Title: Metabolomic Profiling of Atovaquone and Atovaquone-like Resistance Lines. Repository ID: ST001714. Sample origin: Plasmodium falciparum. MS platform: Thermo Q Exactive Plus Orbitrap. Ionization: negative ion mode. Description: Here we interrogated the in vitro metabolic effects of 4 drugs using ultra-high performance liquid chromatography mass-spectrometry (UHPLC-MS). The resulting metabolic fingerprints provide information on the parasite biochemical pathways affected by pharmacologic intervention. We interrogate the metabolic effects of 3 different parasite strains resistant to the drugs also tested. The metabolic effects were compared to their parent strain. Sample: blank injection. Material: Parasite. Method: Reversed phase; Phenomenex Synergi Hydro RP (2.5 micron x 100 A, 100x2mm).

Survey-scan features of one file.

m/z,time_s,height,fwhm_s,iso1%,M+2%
487.248,1184,5.6e4,16,-,-
352.250,1184,3.3e5,16,-,-
252.197,1184,2.1e5,11,-,-
321.219,1184,1.8e5,6,-,-
638.512,1184,1.5e5,6,38,-
634.481,1184,1.5e5,6,41,-
636.497,1184,1.4e5,8,40,-
587.405,1184,1.3e5,5,-,-
601.528,1184,1.2e5,5,43,-
565.470,1184,1.1e5,8,31,-
650.476,1184,9.0e4,9,41,-
635.465,1184,7.8e4,5,-,-
530.347,1184,7.4e4,4,-,-
385.179,1184,7.1e4,5,-,-
431.185,1184,7.1e4,5,-,-
535.412,1184,6.9e4,5,-,-
663.368,1184,6.8e4,3,-,-
622.481,1184,5.5e4,9,-,-
387.236,1185,3.6e5,6,15,29
257.166,1185,1.2e5,6,-,-
652.492,1185,1.1e5,7,35,-
344.225,1185,6.3e4,5,-,-
364.211,1185,2.8e5,6,17,-
279.208,1185,2.2e5,9,18,-
345.248,1185,2.0e5,22,-,-
437.303,1185,1.8e5,32,25,-
320.223,1185,1.5e5,11,-,-
650.512,1185,9.7e4,6,-,-
370.344,1185,8.1e4,8,-,-
439.282,1185,8.1e4,13,-,-
594.449,1185,7.4e4,9,-,-
653.559,1185,6.1e4,4,-,-
662.476,1185,5.5e4,4,-,-
355.261,1186,2.8e5,13,23,-
359.185,1186,1.1e5,6,-,-
584.538,1186,6.6e4,12,-,-
372.260,1186,6.1e4,16,-,-
617.502,1186,5.8e4,6,-,-
427.318,1187,2.7e5,11,25,-
888.938,1187,1.6e5,5,19,-
421.970,1187,1.2e5,6,-,-
444.467,1187,9.8e4,6,-,-
696.413,1187,6.7e4,7,43,-
363.266,1187,5.8e4,24,-,-
484.449,1187,5.8e4,29,-,-
606.449,1187,1.0e5,5,-,-
308.223,1188,3.2e5,13,20,-
283.239,1188,2.4e5,8,15,-
291.160,1188,1.7e5,9,-,-
334.287,1188,1.5e5,8,24,-
356.281,1188,1.5e5,7,-,-
391.274,1188,1.5e5,16,-,-
359.211,1188,1.1e5,6,-,-
250.181,1188,9.4e4,8,-,-
403.274,1188,8.4e4,10,42,-
499.249,1188,8.1e4,9,-,-
554.418,1188,6.5e4,6,-,-
707.570,1188,6.2e4,6,-,-
496.977,1188,5.7e4,5,-,-
319.216,1188,5.4e4,6,-,-
332.245,1189,2.7e5,7,18,-
441.297,1189,2.3e5,7,25,-
494.397,1189,2.3e5,5,30,-
286.203,1189,1.4e5,9,-,-
550.386,1189,6.1e4,7,-,-
403.261,1189,5.6e4,18,-,-
556.307,1190,1.7e5,6,32,-
460.332,1190,1.0e5,6,-,-
490.365,1190,3.9e5,6,33,-
484.376,1190,3.5e5,6,27,-
402.342,1190,3.1e5,17,-,-
631.481,1190,7.2e4,5,-,-
258.198,1190,6.2e4,5,-,-
395.165,1190,6.1e4,4,-,-
343.297,1190,5.7e4,8,-,-
307.203,1190,5.5e4,6,-,-
424.355,1191,8.7e4,8,-,-
326.209,1191,6.6e4,5,-,-
561.439,1191,5.9e4,6,-,-
345.216,1191,5.7e4,5,-,-
299.190,1191,3.9e5,6,16,31
484.412,1191,3.0e5,8,28,-
340.250,1191,1.4e5,20,20,-
453.370,1191,1.0e5,8,33,-
271.192,1191,9.6e4,6,-,-
391.261,1191,8.5e4,12,-,-
451.282,1191,7.9e4,35,-,-
371.234,1191,6.9e4,5,-,-
297.219,1192,4.0e5,8,15,-
383.292,1192,1.2e5,26,-,-
673.528,1192,1.1e5,5,55,-
474.370,1192,9.1e4,7,-,-
334.180,1192,7.8e4,6,-,-
426.342,1192,7.3e4,8,-,-
496.412,1192,7.3e4,7,-,-
525.428,1192,7.0e4,18,-,-
283.192,1192,6.0e4,39,-,-
705.591,1192,5.9e4,4,-,-
476.357,1192,3.0e5,8,-,-
658.024,1192,8.6e4,5,-,-
670.539,1192,8.2e4,4,-,-
518.923,1192,7.9e4,6,-,-
282.928,1192,7.4e4,6,-,-
660.058,1192,6.8e4,5,-,-
558.829,1193,3.1e5,6,15,-
491.870,1193,2.6e5,6,-,-
468.845,1193,2.4e5,6,-,-
441.370,1193,2.2e5,6,26,-
493.867,1193,2.2e5,6,-,-
801.210,1193,1.4e5,5,38,82
489.873,1193,1.3e5,6,-,-
476.877,1193,1.3e5,6,-,-
508.884,1193,1.2e5,5,-,-
254.249,1193,1.1e5,6,-,-
516.926,1193,9.3e4,6,-,-
515.332,1193,8.8e4,6,-,-
495.864,1193,8.6e4,6,-,-
280.931,1193,6.7e4,6,-,-
799.213,1193,6.4e4,5,-,-
478.874,1193,5.9e4,5,-,-
525.355,1193,5.5e4,9,-,-
504.890,1194,3.4e5,6,11,79
415.355,1194,3.4e5,7,22,-
316.908,1194,3.2e5,6,-,-
462.854,1194,2.2e5,6,-,-
320.902,1194,2.0e5,6,-,-
564.820,1194,1.9e5,6,-,-
502.893,1194,1.8e5,5,-,-
453.332,1194,1.8e5,15,20,-
474.880,1194,1.5e5,6,-,-
656.027,1194,1.1e5,6,-,-
472.883,1194,8.3e4,6,-,-
654.030,1194,6.4e4,5,-,-
438.359,1194,2.5e5,8,27,-
427.282,1194,2.3e5,12,24,-
322.203,1194,9.0e4,13,-,-
470.842,1194,6.9e4,6,-,-
301.206,1194,6.5e4,5,-,-
469.238,1194,6.2e4,7,-,-
395.256,1195,1.8e5,7,22,-
654.544,1195,1.6e5,6,38,-
328.250,1195,1.6e5,16,-,-
318.185,1195,1.4e5,6,-,-
671.570,1195,1.1e5,6,40,-
373.263,1195,9.9e4,7,-,-
859.341,1195,6.1e4,6,-,-
548.444,1195,5.6e4,7,-,-
328.213,1195,3.6e5,6,20,-
509.360,1195,1.3e5,11,26,-
335.211,1196,3.0e5,8,20,30
250.145,1196,1.6e5,11,-,-
567.439,1196,5.4e4,8,-,-
526.386,1197,9.7e4,9,-,-
390.248,1197,7.9e4,7,-,-
372.276,1197,6.3e4,11,-,-
277.145,1197,3.0e5,6,19,-
335.271,1197,2.3e5,11,25,-
351.302,1197,1.1e5,6,-,-
255.197,1197,6.3e4,15,-,-
313.079,1198,3.0e5,5,-,-
938.935,1198,2.7e5,6,20,-
469.465,1198,2.4e5,6,-,-
463.319,1198,2.2e5,7,32,-
446.969,1198,2.1e5,6,-,-
521.976,1198,1.3e5,6,-,-
298.239,1198,9.9e4,8,-,-
372.287,1198,7.6e4,6,-,-
521.478,1198,7.1e4,5,-,-
334.216,1198,7.1e4,6,-,-
322.197,1198,6.8e4,11,-,-
493.329,1198,6.3e4,42,-,-
314.079,1198,6.0e4,5,-,-
439.274,1198,5.5e4,5,-,-
457.365,1198,1.5e5,20,26,-
535.248,1198,8.3e4,6,-,-
264.197,1200,3.9e5,11,17,-
479.386,1200,3.0e5,9,30,-
365.281,1200,2.8e5,9,23,-
320.200,1200,2.2e5,11,17,-
401.258,1200,1.7e5,6,-,-
332.224,1200,1.7e5,7,24,-
511.376,1200,1.6e5,11,-,-
263.165,1200,1.4e5,7,-,-
301.250,1200,1.3e5,5,-,-
592.434,1200,1.0e5,6,33,-
407.292,1200,7.5e4,41,-,-
525.391,1200,6.6e4,9,-,-
413.198,1200,5.6e4,22,-,-
417.276,1200,5.6e4,41,-,-
292.192,1200,3.1e5,6,19,-
656.560,1200,1.5e5,10,40,-
737.617,1200,8.2e4,6,43,-
257.176,1200,7.1e4,8,-,-
455.277,1200,6.2e4,8,-,-
469.329,1200,5.6e4,48,-,-
433.346,1201,2.8e5,13,22,-
288.218,1201,2.8e5,6,18,-
296.223,1201,2.5e5,12,20,-
338.271,1201,1.4e5,9,25,-
465.298,1201,1.1e5,11,33,-
430.329,1201,8.5e4,14,-,-
323.271,1201,7.4e4,7,-,-
432.349,1201,6.9e4,9,-,-
379.333,1201,6.2e4,9,-,-
729.637,1201,5.5e4,8,-,-
451.318,1202,1.7e5,14,29,-
332.200,1202,5.5e4,6,-,-
453.298,1203,2.1e5,8,30,-
484.376,1203,2.1e5,7,24,-
424.355,1203,9.9e4,6,-,-
310.239,1204,3.7e5,6,21,-
340.250,1204,3.0e5,7,22,-
329.281,1204,1.8e5,11,-,-
314.234,1204,1.7e5,7,15,-
405.277,1204,1.2e5,14,-,-
380.245,1204,1.1e5,7,-,-
350.217,1204,9.8e4,5,-,-
335.234,1204,9.6e4,9,-,-
556.306,1204,9.3e4,6,33,-
460.332,1204,9.1e4,7,-,-
517.439,1204,8.8e4,14,-,-
269.212,1204,8.6e4,7,-,-
508.412,1204,8.2e4,8,-,-
464.302,1204,6.4e4,7,-,-
426.359,1204,6.4e4,6,-,-
349.221,1204,5.8e4,5,-,-
541.296,1204,5.8e4,7,-,-
416.264,1204,5.6e4,5,-,-
311.271,1204,5.4e4,10,-,-
399.323,1204,3.4e5,15,24,-
429.297,1204,2.4e5,16,22,-
497.396,1204,8.7e4,14,-,-
330.265,1204,8.3e4,8,-,-
482.360,1204,6.6e4,9,-,-
537.426,1204,5.7e4,17,-,-
445.321,1204,5.7e4,8,-,-
429.370,1205,1.6e5,12,26,-
405.253,1205,1.3e5,6,-,-
387.243,1205,1.1e5,14,-,-
465.370,1205,8.4e4,14,-,-
511.412,1205,7.6e4,5,-,-
578.418,1205,6.5e4,12,-,-
302.190,1205,2.3e5,5,18,35
638.549,1205,1.0e5,5,41,-
561.447,1205,9.8e4,14,31,-
660.552,1205,8.7e4,6,42,-
253.142,1205,8.1e4,6,-,-
481.401,1205,7.9e4,6,-,-
616.545,1205,7.8e4,7,42,-
533.433,1206,3.3e5,5,33,-
309.255,1206,1.7e5,6,18,-
493.365,1206,1.5e5,6,33,-
481.329,1206,8.1e4,31,-,-
345.232,1206,7.6e4,5,-,-
584.454,1206,6.8e4,18,-,-
529.448,1206,6.5e4,6,-,-
640.257,1206,5.8e4,5,-,-
722.643,1206,5.3e4,5,-,-
449.303,1207,1.6e5,12,26,-
473.125,1207,1.4e5,5,31,-
411.324,1207,1.2e5,16,26,-
341.281,1207,1.0e5,15,-,-
467.244,1207,9.1e4,8,33,-
486.428,1207,5.5e4,8,-,-
371.292,1207,3.7e5,13,22,-
381.276,1207,2.3e5,8,21,-
441.297,1207,1.8e5,7,27,-
580.434,1207,1.4e5,8,34,-
322.239,1207,8.2e4,15,-,-
461.303,1207,5.6e4,12,-,-
377.258,1208,1.2e5,7,-,-
436.290,1208,7.0e4,9,-,-
347.271,1208,6.2e4,6,-,-
417.254,1208,5.6e4,6,-,-
485.233,1208,3.5e5,7,23,-
416.277,1208,1.8e5,8,-,-
361.250,1208,1.7e5,6,21,-
441.334,1209,1.7e5,11,-,-
444.308,1209,1.6e5,9,-,-
494.464,1209,2.0e5,6,-,-
471.967,1209,1.5e5,5,-,-
619.437,1209,6.9e4,5,-,-
546.476,1209,6.1e4,5,42,-
443.313,1209,5.8e4,48,-,-
487.249,1210,3.8e5,7,24,-
418.293,1210,2.1e5,7,-,-
988.932,1210,1.8e5,6,21,-
255.208,1210,1.2e5,14,-,-
546.974,1210,1.1e5,6,-,-
621.452,1210,6.2e4,4,-,-
449.339,1210,5.8e4,19,-,-
371.256,1211,2.2e5,11,22,-
445.354,1211,1.8e5,21,-,-
443.386,1211,1.7e5,12,30,-
403.307,1211,1.7e5,19,-,-
582.449,1211,1.1e5,15,37,-
305.176,1211,1.0e5,5,-,-
420.264,1211,7.4e4,8,-,-
336.255,1211,6.8e4,46,-,-
395.275,1211,6.7e4,18,-,-
384.287,1211,6.0e4,9,-,-
283.264,1212,2.5e5,21,19,-
376.233,1212,1.7e5,6,17,-
408.277,1212,1.1e5,7,28,-
556.470,1212,7.3e4,13,33,-
348.276,1212,6.7e4,7,-,-
257.212,1212,5.9e4,10,-,-
339.266,1212,1.8e5,8,22,-
466.366,1212,1.4e5,7,30,-
262.181,1212,1.0e5,7,-,-
529.347,1212,8.4e4,7,-,-
375.236,1212,7.6e4,6,-,-
285.207,1212,7.4e4,7,-,-
612.569,1212,6.9e4,9,36,-
318.185,1212,6.8e4,7,-,-
437.339,1214,3.1e5,7,25,-
288.218,1214,2.5e5,8,18,-
297.153,1214,1.8e5,7,18,-
413.339,1214,7.0e4,8,30,-
384.276,1214,6.6e4,30,-,-
800.983,1214,5.9e4,4,-,-
394.243,1214,5.3e4,7,-,-
375.266,1215,3.6e5,7,26,-
335.211,1215,1.1e5,11,-,-
471.381,1217,2.8e5,7,28,-
320.224,1217,1.1e5,7,20,-
339.302,1217,9.6e4,7,-,-
447.336,1217,6.1e4,7,-,-
701.606,1217,6.0e4,6,-,-
400.307,1217,5.8e4,12,-,-
405.314,1217,1.7e5,15,-,-
465.334,1217,1.6e5,18,26,-
391.297,1217,5.9e4,17,-,-
487.376,1217,5.4e4,40,-,-
408.259,1218,1.2e5,6,20,-
423.287,1218,1.1e5,14,25,-
674.567,1218,5.5e4,10,51,-
340.214,1219,3.1e5,7,20,-
280.192,1219,2.2e5,7,17,-
397.308,1219,1.9e5,9,24,-
409.344,1219,1.1e5,9,27,-
433.308,1219,9.3e4,10,26,-
630.561,1219,7.6e4,8,43,-
407.263,1219,6.0e4,7,-,-
378.229,1220,6.7e4,7,-,-
414.298,1220,5.5e4,15,-,-
359.256,1220,3.6e5,7,19,-
415.355,1220,3.5e5,7,26,-
531.363,1220,6.3e4,7,-,-
298.239,1221,1.1e5,8,19,-
447.324,1221,1.1e5,7,45,-
519.462,1221,7.9e4,6,-,-
518.961,1222,3.6e5,6,-,-
269.213,1222,3.0e5,8,18,-
254.249,1222,1.9e5,6,17,-
419.293,1222,1.8e5,23,24,-
462.305,1222,9.4e4,7,-,-
382.297,1222,6.9e4,9,-,-
463.301,1223,1.7e5,7,25,-
399.360,1223,7.5e4,9,-,-
457.402,1223,1.1e5,8,26,-
414.335,1223,8.3e4,7,21,-
366.266,1223,7.3e4,17,-,-
549.264,1223,6.7e4,7,33,-
477.334,1224,1.4e5,8,27,-
481.402,1225,3.1e5,9,30,-
298.203,1225,2.1e5,7,17,-
309.175,1226,4.1e5,5,14,-
401.258,1226,1.6e5,7,22,33
497.233,1226,6.7e4,6,-,-
316.250,1226,6.6e4,7,-,-
592.434,1226,6.3e4,8,41,-
385.344,1228,3.0e5,6,26,-
427.282,1228,2.9e5,8,23,-
252.161,1228,7.1e4,7,-,-
447.362,1228,6.4e4,5,-,-
328.250,1229,2.5e5,7,19,-
421.308,1229,1.9e5,9,26,-
498.428,1229,1.3e5,29,31,-
348.255,1229,5.3e4,10,-,-
361.263,1229,2.4e5,7,20,31
473.396,1229,1.4e5,21,25,-
279.164,1229,1.4e5,6,14,-
418.293,1229,1.3e5,7,-,-
389.282,1229,1.3e5,7,37,-
413.339,1229,1.0e5,7,26,-
582.449,1229,7.3e4,9,39,-
487.249,1230,1.3e5,7,26,-
443.350,1230,9.6e4,10,30,-
412.271,1231,1.1e5,7,26,-
523.376,1231,7.2e4,9,-,-
256.192,1231,6.1e4,7,-,-
386.292,1231,3.4e5,7,21,-
326.271,1231,7.3e4,13,-,-
271.228,1232,2.6e5,9,16,-
543.959,1233,1.1e5,6,-,-
361.271,1233,9.8e4,10,19,-
376.323,1233,9.4e4,8,25,-
414.287,1233,6.4e4,9,-,-
485.360,1233,5.6e4,48,-,-
